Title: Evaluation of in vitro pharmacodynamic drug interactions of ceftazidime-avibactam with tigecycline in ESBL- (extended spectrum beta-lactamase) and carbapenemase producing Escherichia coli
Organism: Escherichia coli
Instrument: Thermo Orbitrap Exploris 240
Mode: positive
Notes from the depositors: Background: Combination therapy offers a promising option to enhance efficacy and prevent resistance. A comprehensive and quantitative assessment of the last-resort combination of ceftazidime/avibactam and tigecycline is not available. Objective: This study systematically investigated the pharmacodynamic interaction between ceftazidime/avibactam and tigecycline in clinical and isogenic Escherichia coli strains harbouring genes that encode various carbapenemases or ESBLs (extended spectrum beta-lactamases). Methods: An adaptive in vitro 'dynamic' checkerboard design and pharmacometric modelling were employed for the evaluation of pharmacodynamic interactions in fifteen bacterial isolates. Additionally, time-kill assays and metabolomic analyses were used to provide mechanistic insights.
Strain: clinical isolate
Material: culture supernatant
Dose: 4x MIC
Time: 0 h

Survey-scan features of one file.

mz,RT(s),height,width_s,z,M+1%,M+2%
440.2498,55,9.0e5,12,-,-,-
397.2442,55,6.6e5,16,-,-,-
519.2533,55,6.3e5,6,-,-,-
179.1541,55,6.3e5,12,-,-,-
415.2547,56,3.6e6,13,1,23,-
227.1388,56,3.0e6,15,1,14,-
270.1922,56,1.5e6,18,-,-,-
378.2132,56,7.6e5,19,-,-,-
355.1495,56,7.5e5,13,-,-,-
243.1490,56,7.4e5,11,-,-,-
150.0581,57,3.1e6,49,-,-,-
479.2970,57,1.7e6,14,1,33,-
328.1865,57,9.0e5,7,-,-,-
255.1701,58,3.4e6,7,1,14,-
376.1862,58,3.2e6,8,1,26,-
485.2600,58,3.0e6,5,-,-,-
374.1740,58,2.6e6,7,-,-,-
584.3282,58,1.9e6,5,-,-,-
261.1229,58,1.8e6,14,-,-,-
340.1864,58,1.6e6,6,-,-,-
259.1649,58,1.5e6,9,-,-,-
213.1232,58,1.4e6,22,-,-,-
261.1267,58,1.2e6,13,-,-,-
360.1915,58,1.1e6,21,1,28,-
74.0599,58,1.1e6,214,-,-,-
321.1805,58,9.5e5,14,-,-,-
449.2732,58,6.7e5,13,-,-,-
585.4326,58,6.6e5,7,-,-,-
498.2749,58,6.4e5,8,-,-,-
314.1709,58,6.3e5,6,-,-,-
350.1740,59,2.1e6,19,1,19,-
151.1228,59,1.3e6,11,-,-,-
371.2285,59,1.3e6,14,-,-,-
360.1583,59,1.1e6,7,-,-,-
201.1232,59,1.1e6,19,-,-,-
183.1490,59,9.2e5,17,-,-,-
169.0969,59,7.4e5,22,-,-,-
584.3644,59,6.2e5,10,-,-,-
242.1497,59,6.1e5,9,-,-,-
242.1861,60,3.8e6,22,1,13,-
360.2125,60,2.9e6,13,1,19,-
318.2020,60,2.6e6,16,1,19,-
247.1109,60,1.5e6,9,-,-,-
316.1288,60,1.2e6,7,1,19,-
333.2213,60,8.1e5,18,-,-,-
477.2467,60,7.7e5,16,-,-,-
183.1126,60,7.4e5,19,-,-,-
173.1283,60,7.4e5,17,-,-,-
675.4642,60,6.3e5,12,-,-,-
413.2754,61,7.5e6,7,-,-,-
366.2359,61,5.1e6,12,1,22,-
586.3801,61,4.6e6,7,1,31,-
489.2735,61,4.1e6,17,1,28,-
181.0970,61,3.9e6,8,1,12,58
289.1542,61,3.8e6,7,1,22,-
382.2099,61,3.4e6,11,1,16,-
683.4690,61,2.9e6,6,1,36,-
471.2445,61,2.9e6,7,1,30,-
376.2226,61,2.8e6,7,1,17,-
709.4822,61,1.7e6,7,1,41,-
461.2729,61,1.7e6,13,-,-,-
505.3016,61,1.4e6,7,1,28,-
295.1107,61,1.3e6,7,-,-,-
588.3417,61,1.2e6,7,1,28,-
380.1942,61,1.1e6,11,-,-,-
780.5211,61,8.6e5,7,1,67,-
412.2227,61,8.5e5,7,-,-,-
586.3262,61,8.5e5,5,-,-,-
572.3104,61,7.9e5,7,-,-,-
211.1075,61,7.8e5,24,-,-,-
345.2510,61,7.5e5,7,-,-,-
123.0551,61,7.3e5,35,-,-,-
343.2354,61,6.7e5,10,-,-,-
669.4533,62,5.9e6,6,1,39,-
199.1075,62,4.8e6,20,1,10,-
510.3280,62,4.5e6,8,1,29,-
659.4693,62,3.6e6,16,1,33,11
657.4537,62,3.3e6,12,1,41,-
655.4378,62,3.1e6,9,1,41,-
330.2383,62,2.8e6,8,1,21,-
394.2333,62,2.5e6,12,-,-,-
199.1803,62,2.4e6,9,-,-,-
385.1966,62,1.8e6,7,-,-,-
482.2968,62,1.8e6,6,-,-,-
364.2202,62,1.6e6,11,1,23,-
572.4009,62,1.5e6,13,1,28,-
86.0948,62,1.4e6,9,-,-,-
246.1827,62,1.4e6,7,-,-,-
492.2895,62,1.3e6,7,-,-,-
620.3641,62,1.2e6,5,-,-,-
622.4162,62,1.1e6,6,-,-,-
185.1646,62,1.0e6,12,-,-,-
693.4512,62,9.8e5,7,-,-,-
766.5059,62,9.4e5,7,1,47,-
707.4665,62,9.1e5,7,-,-,-
445.3014,62,9.0e5,7,-,-,-
337.2230,62,8.3e5,16,-,-,-
532.3099,62,8.2e5,20,1,40,-
473.2965,62,8.1e5,6,-,-,-
329.2198,62,8.1e5,6,-,-,-
586.4161,62,7.1e5,5,-,-,-
574.4169,62,6.6e5,8,-,-,-
302.2070,62,6.4e5,20,-,-,-
300.1550,62,6.1e5,12,-,-,-
350.2046,63,2.2e6,13,1,16,-
408.2489,63,9.3e5,7,-,-,-
268.1290,63,6.4e5,7,-,-,-
414.2345,63,6.2e5,15,-,-,-
313.1544,63,6.1e5,12,-,-,-
336.1914,63,1.7e6,21,1,20,-
681.4510,63,7.6e5,17,-,-,-
314.2071,64,4.5e6,20,1,14,-
326.2070,64,4.2e6,20,1,21,-
643.4378,64,3.6e6,9,1,40,-
560.4009,64,2.9e6,10,1,32,-
338.2046,64,2.7e6,10,1,17,-
199.1439,64,2.6e6,16,1,13,-
631.4379,64,1.3e6,8,-,-,-
366.1787,64,1.1e6,14,1,22,-
171.1490,64,9.7e5,20,-,-,-
641.4221,64,6.2e5,12,-,-,-
395.2365,64,6.2e5,7,-,-,-
228.4168,64,6.1e5,23,-,-,-
354.1785,65,1.5e6,15,-,-,-
263.1424,65,1.0e6,13,-,-,-
653.4202,65,7.0e5,7,-,-,-
544.3698,66,7.9e5,12,-,-,-
166.0860,68,5.4e6,7,-,-,-
90.0548,68,3.3e6,34,-,-,-
155.0813,72,1.7e6,23,-,-,-
120.0806,73,1.3e6,10,-,-,-
150.0581,75,2.8e6,7,-,-,-
494.8111,82,1.0e6,19,1,16,-
332.3308,83,7.4e6,29,1,27,3
304.2995,84,3.8e6,30,-,-,-
72.0807,84,2.2e6,6,-,-,-
299.2326,84,7.0e5,4,-,-,-
354.2384,86,9.6e5,5,1,23,-
347.2326,86,6.1e5,5,-,-,-
341.2067,87,6.7e5,6,-,-,-
251.1586,87,6.0e5,17,-,-,-
340.2228,87,6.0e6,4,1,19,-
370.2697,87,4.2e6,6,1,22,-
147.1126,87,1.0e6,110,-,-,-
297.2169,88,2.0e6,5,1,19,-
327.1911,88,1.1e6,6,1,19,-
283.2013,88,6.9e5,5,-,-,-
359.2174,89,1.7e6,4,1,18,-
603.3955,89,8.6e5,4,1,31,-
251.1568,89,5.9e5,18,-,-,-
154.0861,90,5.5e6,14,1,9,-
305.3029,90,8.8e5,23,1,11,-
356.2542,91,3.5e6,4,1,23,-
195.1127,91,2.8e6,4,-,-,-
301.2119,91,2.1e6,6,1,17,-
252.1474,91,1.1e6,18,-,-,-
239.1488,91,7.7e5,5,-,-,-
313.1543,91,6.5e5,6,-,-,-
144.1018,92,3.7e6,5,-,-,-
325.1755,92,2.5e6,4,-,-,-
365.1857,92,2.0e6,4,-,-,-
467.3224,92,1.9e6,5,-,-,-
357.2018,92,1.6e6,4,-,-,-
112.1119,92,9.5e5,4,-,-,-
386.2647,92,8.7e5,4,-,-,-
191.1541,93,6.5e6,4,-,-,-
368.2542,93,6.3e6,5,1,19,-
192.1018,93,6.2e6,3,-,-,-
261.1231,93,5.8e6,4,-,-,-
213.1233,93,5.1e6,4,-,-,-
243.1702,93,4.4e6,4,1,13,-
331.2014,93,4.3e6,5,1,20,-
287.1963,93,3.7e6,5,1,14,-
130.1589,93,2.7e6,3,-,-,-
202.0861,93,2.3e6,3,-,-,-
359.1599,93,2.2e6,3,-,-,-
311.1599,93,2.2e6,4,-,-,-
453.3068,93,2.2e6,5,1,34,-
273.1807,93,2.2e6,4,-,-,-
363.2276,93,2.1e6,4,-,-,-
294.1809,93,2.0e6,4,-,-,-
321.1806,93,1.7e6,4,-,-,-
239.1389,93,1.3e6,13,-,-,-
397.2118,93,1.3e6,4,-,-,-
372.2491,93,1.2e6,4,-,-,-
402.2384,93,1.2e6,5,-,-,-
349.2119,93,1.2e6,5,-,-,-
181.1334,93,1.2e6,4,-,-,-
362.2070,93,1.0e6,5,-,-,-
343.1861,93,1.0e6,4,-,-,-
384.2492,93,8.7e5,3,-,-,-
277.1544,93,8.6e5,6,-,-,-
339.1702,93,8.6e5,3,-,-,-
335.1963,93,8.2e5,5,-,-,-
179.1541,93,7.7e5,3,-,-,-
195.1225,93,7.4e5,8,-,-,-
428.2753,93,7.4e5,3,-,-,-
313.1756,93,6.9e5,5,-,-,-
393.2019,93,6.8e5,4,-,-,-
391.1861,93,6.8e5,4,-,-,-
269.1858,93,6.6e5,5,-,-,-
178.0683,94,6.3e6,3,-,-,-
275.1423,94,6.2e6,4,-,-,-
165.1385,94,2.2e6,4,-,-,-
163.1228,94,1.7e6,7,-,-,-
370.2334,94,1.4e6,4,-,-,-
614.4115,94,7.7e5,4,-,-,-
148.1120,94,7.0e5,3,-,-,-
167.0814,94,6.6e5,4,-,-,-
376.2224,94,6.5e5,6,-,-,-
120.0653,96,2.8e6,141,-,-,-
243.1491,96,2.1e6,6,1,17,-
171.1127,96,1.1e6,6,-,-,-
373.1966,96,8.9e5,8,-,-,-
86.0599,96,6.8e5,7,-,-,-
603.3592,98,2.4e6,4,1,28,-
280.1653,98,1.8e6,6,1,13,-
170.1174,98,1.7e6,5,-,-,-
381.1631,98,9.6e5,6,-,-,-
397.1369,98,8.2e5,4,-,-,-
359.1810,99,7.4e6,5,1,16,-
271.1650,99,4.7e6,6,-,-,-
515.3434,99,2.9e6,3,-,-,-
243.1702,99,2.6e6,4,-,-,-
106.0497,99,1.2e6,126,-,-,-
293.1467,99,8.3e5,3,-,-,-
309.1208,99,8.0e5,3,-,-,-
341.1704,99,8.0e5,4,-,-,-
598.3801,99,6.5e5,3,-,-,-
686.3963,99,5.9e5,8,-,-,-
340.2228,99,7.4e6,4,-,-,-
257.1494,99,5.6e6,6,1,16,-
358.2334,99,2.8e6,5,-,-,-
329.2068,99,2.3e6,5,-,-,-
416.2388,99,2.2e6,5,-,-,-
589.3795,99,1.2e6,6,-,-,-
169.0970,99,1.1e6,7,-,-,-
279.1323,99,8.3e5,6,-,-,-
140.0704,99,7.8e5,7,-,-,-
437.2756,99,6.4e5,5,-,-,-
552.3386,100,5.6e6,4,-,-,-
343.1863,100,5.5e6,3,-,-,-
291.1336,100,5.4e6,4,-,-,-
315.1912,100,4.1e6,4,-,-,-
414.2595,100,4.1e6,4,-,-,-
598.3439,100,3.6e6,4,-,-,-
402.2233,100,3.3e6,5,-,-,-
345.2018,100,3.2e6,4,-,-,-
293.1493,100,3.1e6,4,-,-,-
158.1174,100,2.8e6,5,-,-,-
305.1488,100,2.8e6,4,-,-,-
400.2440,100,2.4e6,4,-,-,-
208.0967,100,2.4e6,3,-,-,-
377.1703,100,2.3e6,4,-,-,-
411.2600,100,2.1e6,5,-,-,-
420.2491,100,2.1e6,4,-,-,-
349.1755,100,2.0e6,4,-,-,-
329.1704,100,1.9e6,16,-,-,-
404.2180,100,1.8e6,4,-,-,-
402.2382,100,1.7e6,3,-,-,-
172.0967,100,1.7e6,5,-,-,-
337.1755,100,1.5e6,3,-,-,-
430.2543,100,1.4e6,3,-,-,-
406.2335,100,1.3e6,4,-,-,-
313.1755,100,1.3e6,5,-,-,-
212.0916,100,1.3e6,3,-,-,-
385.2442,100,1.2e6,5,-,-,-
442.2545,100,1.2e6,3,-,-,-
228.1228,100,1.2e6,4,-,-,-
285.1806,100,1.0e6,4,-,-,-
425.2755,100,1.0e6,7,-,-,-
501.2915,100,7.6e5,5,-,-,-
515.3070,100,7.6e5,3,-,-,-
354.2021,100,7.2e5,3,-,-,-
587.3277,100,6.7e5,7,-,-,-
418.1983,100,6.4e5,5,-,-,-
273.1266,100,6.4e5,11,-,-,-
247.1109,101,7.5e6,4,-,-,-
360.1913,101,6.8e6,4,1,28,-
197.1283,101,6.8e6,4,1,11,-
215.1389,101,6.7e6,7,1,14,-
295.1108,101,6.4e6,3,-,-,-
484.2651,101,6.4e6,3,-,-,-
324.1916,101,6.2e6,4,-,-,-
328.1865,101,6.1e6,5,-,-,-
225.1232,101,5.8e6,4,1,14,-
390.2020,101,4.5e6,4,-,-,-
211.1076,101,4.5e6,5,-,-,-
72.0806,101,4.5e6,23,-,-,-
123.0551,101,4.3e6,4,-,-,-
201.1232,101,4.0e6,5,-,-,-
424.2440,101,3.8e6,4,-,-,-
150.0581,101,3.7e6,93,-,-,-
290.1133,101,3.5e6,3,-,-,-
261.0902,101,3.4e6,4,-,-,-
229.1181,101,3.3e6,13,-,-,-
468.2338,101,3.0e6,4,-,-,-
183.1127,101,3.0e6,5,-,-,-
298.1183,101,2.8e6,5,-,-,-
338.2071,101,2.8e6,4,-,-,-
277.1544,101,2.7e6,4,-,-,-
301.1756,101,2.7e6,3,-,-,-
570.3491,101,2.7e6,5,-,-,-
370.1969,101,2.5e6,4,-,-,-
482.2493,101,2.3e6,3,-,-,-
330.2021,101,2.3e6,4,-,-,-
272.1028,101,2.3e6,3,-,-,-
242.1497,101,2.2e6,3,-,-,-
317.1326,101,2.1e6,3,-,-,-
326.1708,101,2.1e6,9,-,-,-
312.1915,101,2.0e6,6,-,-,-
600.3959,101,2.0e6,5,1,35,-
372.2126,101,1.8e6,4,-,-,-
235.1076,101,1.8e6,5,-,-,-
699.4641,101,1.8e6,5,-,-,-
364.1841,101,1.7e6,3,-,-,-
570.3126,101,1.7e6,3,-,-,-
157.0970,101,1.6e6,6,-,-,-
228.1341,101,1.6e6,7,-,-,-
296.1966,101,1.6e6,3,-,-,-
371.2287,101,1.6e6,4,-,-,-
323.1598,101,1.6e6,3,-,-,-
346.1759,101,1.5e6,4,-,-,-
187.1076,101,1.4e6,7,-,-,-
167.0813,101,1.4e6,3,-,-,-
582.3487,101,1.4e6,4,-,-,-
365.1705,101,1.3e6,4,-,-,-
581.3172,101,1.3e6,3,-,-,-
378.1481,101,1.3e6,4,-,-,-
367.1859,101,1.2e6,4,-,-,-
310.2122,101,1.1e6,4,-,-,-
325.1756,101,1.1e6,7,-,-,-
287.1600,101,1.1e6,5,-,-,-
324.2279,101,1.0e6,4,-,-,-
747.3913,101,9.4e5,3,-,-,-
618.3516,101,9.0e5,4,-,-,-
308.1604,101,9.0e5,3,-,-,-
478.2542,101,8.9e5,7,-,-,-
182.0810,101,8.4e5,7,-,-,-
233.0952,101,8.4e5,4,-,-,-
254.1498,101,8.3e5,5,-,-,-
143.0814,101,7.6e5,5,-,-,-
239.1752,101,7.6e5,6,-,-,-
468.2816,101,7.4e5,4,-,-,-
365.2068,101,7.2e5,7,-,-,-
464.2384,101,7.1e5,7,-,-,-
450.2233,101,7.0e5,7,-,-,-
256.1655,101,6.9e5,14,-,-,-
84.0430,101,6.5e5,4,-,-,-
269.1495,101,6.5e5,6,-,-,-
249.1232,101,6.2e5,6,-,-,-
388.2075,101,6.0e5,10,-,-,-
620.3646,102,5.0e6,5,1,30,-
572.3649,102,2.7e6,6,1,33,-
443.3227,102,2.5e6,5,-,-,-
126.0548,102,2.4e6,5,-,-,-
552.3750,102,2.1e6,6,1,35,-
60.0443,102,2.0e6,14,-,-,-
669.4174,102,2.0e6,5,1,30,-
683.4332,102,2.0e6,5,-,-,-
455.3224,102,1.9e6,4,-,-,-
685.4486,102,1.8e6,4,-,-,-
782.5011,102,1.6e6,4,-,-,-
482.2970,102,1.4e6,5,-,-,-
249.1596,102,1.4e6,3,-,-,-
592.3447,102,1.2e6,5,-,-,-
150.0912,102,1.1e6,5,-,-,-
657.4170,102,1.1e6,7,-,-,-
189.1020,102,1.1e6,3,-,-,-
259.1074,102,1.1e6,5,-,-,-
337.2231,102,9.6e5,8,-,-,-
634.3799,102,8.0e5,6,-,-,-
231.1126,102,7.2e5,5,-,-,-
185.0919,103,6.7e6,5,1,11,-
130.0497,103,1.7e6,161,-,-,-
276.1341,103,1.7e6,4,-,-,-
475.2575,103,1.1e6,5,-,-,-
169.1334,103,8.8e5,7,-,-,-
227.1025,104,5.8e6,7,1,12,-
209.0919,104,3.2e6,8,1,15,-
784.5533,104,1.5e6,20,-,-,-
643.4379,104,1.3e6,17,-,-,-
303.1549,104,1.2e6,5,-,-,-
406.1970,105,4.8e6,7,1,23,-
382.1395,105,4.0e6,6,1,18,-
195.1126,105,1.8e6,17,-,-,-
459.2597,105,1.6e6,41,-,-,-
226.1186,105,9.9e5,4,-,-,-
364.1289,105,9.9e5,5,-,-,-
650.3752,105,8.5e5,6,1,49,-
263.1498,105,8.4e5,6,-,-,-
87.0996,105,6.4e5,23,-,-,-
245.1758,105,6.1e5,18,-,-,-
220.1178,106,1.6e6,7,-,-,-
369.1653,106,1.6e6,17,1,28,-
156.1130,106,8.3e5,5,-,-,-
245.1922,107,1.8e6,13,-,-,-
560.4012,107,1.4e6,13,1,37,-
245.1774,107,1.3e6,20,-,-,-
881.6057,107,1.0e6,10,1,55,-
